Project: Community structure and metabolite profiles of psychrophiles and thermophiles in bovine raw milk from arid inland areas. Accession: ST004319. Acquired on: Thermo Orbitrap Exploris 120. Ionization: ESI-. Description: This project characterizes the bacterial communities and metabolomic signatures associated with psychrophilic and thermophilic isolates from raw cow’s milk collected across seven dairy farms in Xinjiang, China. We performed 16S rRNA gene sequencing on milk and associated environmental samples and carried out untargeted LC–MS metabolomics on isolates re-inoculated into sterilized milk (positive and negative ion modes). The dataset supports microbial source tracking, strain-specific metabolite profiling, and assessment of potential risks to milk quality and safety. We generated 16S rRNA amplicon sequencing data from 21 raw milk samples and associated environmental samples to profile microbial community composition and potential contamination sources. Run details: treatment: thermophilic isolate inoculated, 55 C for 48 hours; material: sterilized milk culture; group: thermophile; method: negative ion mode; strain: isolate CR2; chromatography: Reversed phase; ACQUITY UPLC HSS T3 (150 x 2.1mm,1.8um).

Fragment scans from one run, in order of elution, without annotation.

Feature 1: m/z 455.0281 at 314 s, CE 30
55.9301 [406], 250.2010 [416], 391.2396 [919], 409.2485 [1000]

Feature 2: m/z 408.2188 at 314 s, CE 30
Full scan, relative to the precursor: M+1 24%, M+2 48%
272.0929 [204], 275.8792 [240], 281.9204 [144], 340.9967 [135], 408.2194 [1000]

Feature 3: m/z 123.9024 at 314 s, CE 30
47.4722 [48], 48.9616 [42], 49.3415 [48], 59.5175 [46], 94.7800 [46], 100.7629 [46], 103.6511 [45], 123.9026 [1000]

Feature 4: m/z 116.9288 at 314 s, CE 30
73.0299 [8], 99.9261 [21], 116.9289 [1000]

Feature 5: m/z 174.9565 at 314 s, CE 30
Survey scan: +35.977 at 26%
44.9984 [197], 112.0489 [212], 130.0599 [207], 146.9621 [1000], 147.9648 [144], 157.8179 [145]

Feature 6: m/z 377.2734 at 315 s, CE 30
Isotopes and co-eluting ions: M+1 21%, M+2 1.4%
88.1075 [253], 116.9289 [1000], 140.1559 [248], 184.8301 [284], 237.1671 [248], 354.2861 [251], 358.8563 [288]

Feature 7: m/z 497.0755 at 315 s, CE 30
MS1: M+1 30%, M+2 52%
61.9888 [124], 274.8820 [765], 346.9217 [229], 388.9718 [212], 461.0989 [1000], 462.0956 [114]

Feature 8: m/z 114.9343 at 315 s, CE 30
45.0571 [42], 48.9079 [40], 71.0143 [53], 114.9345 [1000]

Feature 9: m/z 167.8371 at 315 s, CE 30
41.6901 [180], 42.5377 [169], 51.1584 [147], 77.6729 [163], 106.9095 [168], 132.8681 [1000], 167.8372 [192]

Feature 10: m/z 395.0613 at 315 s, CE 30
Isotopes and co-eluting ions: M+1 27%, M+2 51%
226.9881 [1000], 256.9942 [821], 269.0327 [994]

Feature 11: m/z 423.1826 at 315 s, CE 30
61.9886 [555], 134.9192 [176], 354.1091 [232], 419.7561 [185], 423.1778 [1000]

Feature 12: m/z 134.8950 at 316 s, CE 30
134.0478 [21], 134.8669 [107], 134.8951 [1000], 134.9160 [7], 134.9220 [7], 134.9392 [6], 135.0316 [10], 135.0456 [8]

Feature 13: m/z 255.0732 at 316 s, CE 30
57.7881 [938], 98.0261 [934], 98.4740 [998], 119.2346 [1000], 128.6272 [939]

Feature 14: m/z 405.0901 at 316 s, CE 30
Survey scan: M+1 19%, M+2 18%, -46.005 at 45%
101.8623 [192], 140.8895 [188], 186.8439 [193], 226.9881 [875], 244.1186 [248], 269.0363 [1000], 336.1489 [441]

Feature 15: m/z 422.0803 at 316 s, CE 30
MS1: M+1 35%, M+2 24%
61.9885 [1000], 106.1090 [31], 116.9294 [27], 139.0115 [24], 337.0723 [234], 338.0774 [61], 352.1427 [64], 378.1143 [65], 379.1199 [28], 379.1917 [39], 406.1387 [34], 406.1964 [36]

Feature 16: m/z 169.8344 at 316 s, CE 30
76.9869 [148], 125.0248 [934], 132.8686 [223], 134.8657 [1000], 169.8350 [384]

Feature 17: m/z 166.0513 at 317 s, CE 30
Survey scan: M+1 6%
121.0294 [179], 166.0517 [1000]

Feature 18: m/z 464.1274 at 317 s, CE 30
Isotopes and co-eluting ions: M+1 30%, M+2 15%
61.9885 [1000], 419.0513 [74]

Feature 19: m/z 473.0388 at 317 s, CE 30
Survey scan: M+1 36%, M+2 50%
220.0972 [162], 304.9644 [1000], 347.0117 [943], 381.3523 [189], 419.0492 [233]

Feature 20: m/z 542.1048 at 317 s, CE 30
61.9885 [201], 224.0706 [87], 225.0740 [58], 243.0869 [25], 255.2336 [608], 256.2029 [45], 256.2372 [1000], 257.2407 [129], 481.3141 [265], 482.3174 [54]

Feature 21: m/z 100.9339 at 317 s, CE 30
57.0347 [10], 59.0140 [13], 73.0297 [44], 100.9339 [1000]

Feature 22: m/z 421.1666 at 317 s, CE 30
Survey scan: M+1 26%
53.0232 [112], 61.9888 [267], 337.0718 [346], 401.7293 [128], 421.1621 [1000]

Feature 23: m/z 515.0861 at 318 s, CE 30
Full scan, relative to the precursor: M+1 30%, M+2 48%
346.9575 [52], 347.0119 [1000], 348.0128 [103], 357.3032 [25], 461.0983 [174], 462.1034 [31]

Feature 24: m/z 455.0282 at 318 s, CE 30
90.1158 [275], 182.9807 [248], 227.0349 [247], 391.2350 [1000], 409.2460 [516]

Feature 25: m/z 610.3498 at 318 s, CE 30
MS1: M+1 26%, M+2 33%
98.9816 [55], 114.9352 [69], 131.0320 [53], 210.2163 [50], 355.2714 [92], 574.3729 [1000], 575.3792 [113]

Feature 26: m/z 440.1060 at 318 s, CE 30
50.0453 [198], 157.9003 [184], 269.0305 [203], 347.3502 [188], 352.8567 [176], 395.1938 [277], 397.2027 [1000], 398.1394 [196], 424.2296 [218]

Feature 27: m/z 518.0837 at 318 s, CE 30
191.8977 [368], 265.1242 [385], 349.0112 [1000], 379.8496 [394], 475.9321 [340]

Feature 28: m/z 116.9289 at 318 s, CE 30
73.0299 [7], 99.9261 [18], 116.9289 [1000]

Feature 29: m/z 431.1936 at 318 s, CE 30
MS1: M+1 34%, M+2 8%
50.0691 [92], 62.9841 [99], 101.9966 [100], 116.9292 [153], 173.0598 [104], 177.9042 [125], 178.9119 [219], 200.8591 [92], 299.9719 [95], 413.1837 [123], 431.1953 [1000]

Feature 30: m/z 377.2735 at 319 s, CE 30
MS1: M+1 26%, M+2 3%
51.1343 [210], 51.5831 [188], 60.0211 [174], 60.6265 [203], 61.4919 [198], 73.1461 [202], 104.4123 [201], 116.9293 [1000]

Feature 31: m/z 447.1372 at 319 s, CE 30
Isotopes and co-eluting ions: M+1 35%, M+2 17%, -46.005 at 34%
59.4674 [53], 86.2663 [62], 98.6547 [52], 129.6974 [54], 269.0348 [1000], 401.1335 [86]

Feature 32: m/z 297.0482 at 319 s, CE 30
102.1156 [101], 149.0095 [126], 183.0125 [139], 274.2662 [101], 281.0152 [299], 297.0490 [1000]

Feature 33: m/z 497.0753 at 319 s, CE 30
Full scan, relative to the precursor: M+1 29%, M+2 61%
100.9341 [99], 257.0468 [260], 267.7629 [96], 274.8816 [633], 325.3450 [93], 329.0053 [107], 346.9234 [194], 461.0986 [1000], 462.0988 [143]

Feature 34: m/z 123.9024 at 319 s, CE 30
48.8226 [55], 77.8293 [55], 123.9025 [1000]

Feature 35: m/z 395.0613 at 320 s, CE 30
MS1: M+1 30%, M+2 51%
87.9075 [646], 123.9918 [772], 257.2088 [606], 265.1484 [1000], 285.9624 [585]

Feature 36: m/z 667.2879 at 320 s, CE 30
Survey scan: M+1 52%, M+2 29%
96.9608 [58], 121.9562 [32], 265.1132 [47], 265.1488 [1000], 266.1531 [51], 393.7485 [36], 406.0795 [32]

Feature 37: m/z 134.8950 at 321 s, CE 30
134.0477 [18], 134.8670 [96], 134.8951 [1000], 134.9159 [6], 134.9223 [7], 134.9396 [6], 135.0315 [7], 135.0460 [7]

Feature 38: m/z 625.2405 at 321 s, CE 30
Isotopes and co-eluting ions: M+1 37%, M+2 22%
67.9686 [93], 96.9609 [109], 101.0247 [108], 246.0944 [92], 265.1492 [1000], 266.1526 [99], 566.8231 [98], 608.5585 [93]

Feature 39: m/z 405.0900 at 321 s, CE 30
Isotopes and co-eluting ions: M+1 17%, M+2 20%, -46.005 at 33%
116.9290 [502], 226.9879 [887], 269.0337 [1000], 321.0776 [273], 336.1486 [378]

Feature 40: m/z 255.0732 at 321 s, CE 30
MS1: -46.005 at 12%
69.6110 [995], 116.5616 [917], 193.5072 [1000]

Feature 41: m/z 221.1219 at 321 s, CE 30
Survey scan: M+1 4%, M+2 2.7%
73.8519 [1000], 111.2789 [896], 141.5141 [916], 216.9334 [924]

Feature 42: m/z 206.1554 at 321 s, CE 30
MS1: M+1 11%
82.3865 [28], 102.2242 [32], 198.8718 [26], 206.1555 [1000]

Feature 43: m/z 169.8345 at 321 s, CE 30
43.0412 [154], 125.0247 [899], 132.8685 [343], 134.8658 [1000], 142.0407 [119], 162.8980 [115], 169.8345 [346]

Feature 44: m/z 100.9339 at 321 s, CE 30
57.0347 [9], 59.0141 [13], 73.0297 [34], 100.9339 [1000]

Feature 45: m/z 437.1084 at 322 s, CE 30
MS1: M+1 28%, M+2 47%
116.9287 [138], 152.9968 [39], 220.0615 [27], 269.0345 [1000], 270.0365 [77], 287.0450 [29], 334.0880 [32], 336.0651 [32], 351.1980 [32], 368.1319 [33], 375.2911 [168], 391.0446 [30], 401.1349 [61], 419.3659 [70], 422.1856 [50]

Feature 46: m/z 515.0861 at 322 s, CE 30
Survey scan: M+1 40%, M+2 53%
347.0119 [1000], 348.0123 [102], 461.0995 [216], 462.1001 [28]

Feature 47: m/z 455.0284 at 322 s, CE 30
65.9989 [236], 122.0169 [208], 391.2360 [1000], 409.2457 [616]

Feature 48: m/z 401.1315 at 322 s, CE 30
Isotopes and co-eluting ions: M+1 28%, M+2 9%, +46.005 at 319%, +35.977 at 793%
61.9377 [26], 251.0255 [49], 269.0345 [1000], 270.0358 [58], 347.1275 [25]

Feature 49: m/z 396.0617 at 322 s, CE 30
50.6466 [819], 92.5034 [801], 98.5689 [817], 116.9288 [1000]

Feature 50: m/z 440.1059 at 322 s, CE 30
100.0409 [1000], 111.0153 [356], 149.0405 [366], 164.2067 [344], 269.0351 [582], 284.2266 [378], 395.1920 [334], 397.2039 [882]

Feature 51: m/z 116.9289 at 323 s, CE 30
73.0299 [6], 99.9261 [20], 116.9289 [1000]

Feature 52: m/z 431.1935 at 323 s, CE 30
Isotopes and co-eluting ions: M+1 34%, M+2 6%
135.8322 [100], 178.9115 [260], 213.9634 [103], 421.9811 [114], 431.1938 [1000]

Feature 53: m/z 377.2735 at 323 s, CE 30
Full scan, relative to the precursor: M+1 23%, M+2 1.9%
60.7571 [257], 65.3634 [251], 82.7038 [276], 91.3201 [263], 93.1706 [255], 101.4891 [261], 115.3142 [267], 116.9292 [1000], 132.4696 [257], 168.6727 [291], 181.8654 [272], 188.8841 [248]

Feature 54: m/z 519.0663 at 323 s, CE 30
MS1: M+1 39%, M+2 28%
60.9279 [459], 70.9867 [441], 295.1205 [493], 349.0134 [1000]

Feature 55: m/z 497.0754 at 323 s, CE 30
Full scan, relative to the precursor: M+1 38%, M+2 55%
84.9314 [55], 274.8817 [397], 346.9241 [87], 388.9696 [93], 461.0990 [1000], 461.1761 [95], 462.0993 [169]

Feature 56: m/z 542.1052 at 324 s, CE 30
61.9886 [304], 79.9326 [33], 224.0704 [114], 255.2336 [590], 256.2370 [1000], 256.2693 [69], 257.2393 [72], 270.0942 [32], 481.3150 [180]

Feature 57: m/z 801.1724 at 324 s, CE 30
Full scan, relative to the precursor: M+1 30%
103.0403 [928], 271.1861 [741], 373.0450 [887], 577.1297 [1000]

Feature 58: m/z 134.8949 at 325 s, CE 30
134.0477 [20], 134.8670 [93], 134.8951 [1000], 134.9222 [7], 134.9396 [7], 135.0316 [9], 135.0456 [8]

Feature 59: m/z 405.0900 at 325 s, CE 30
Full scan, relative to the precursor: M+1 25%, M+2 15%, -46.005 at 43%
61.9885 [105], 100.0408 [47], 123.0017 [37], 226.9872 [1000], 227.9876 [72], 269.0346 [846], 270.0373 [124], 271.0327 [100], 272.0318 [58], 273.0309 [45], 320.0952 [120], 321.0795 [316], 321.1266 [126], 336.1498 [437], 341.0751 [65], 359.0859 [146], 390.1460 [179]

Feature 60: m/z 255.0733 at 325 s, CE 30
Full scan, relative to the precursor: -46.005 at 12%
60.0052 [898], 61.3156 [918], 63.2349 [992], 67.3713 [917], 81.1852 [917], 114.7387 [1000]
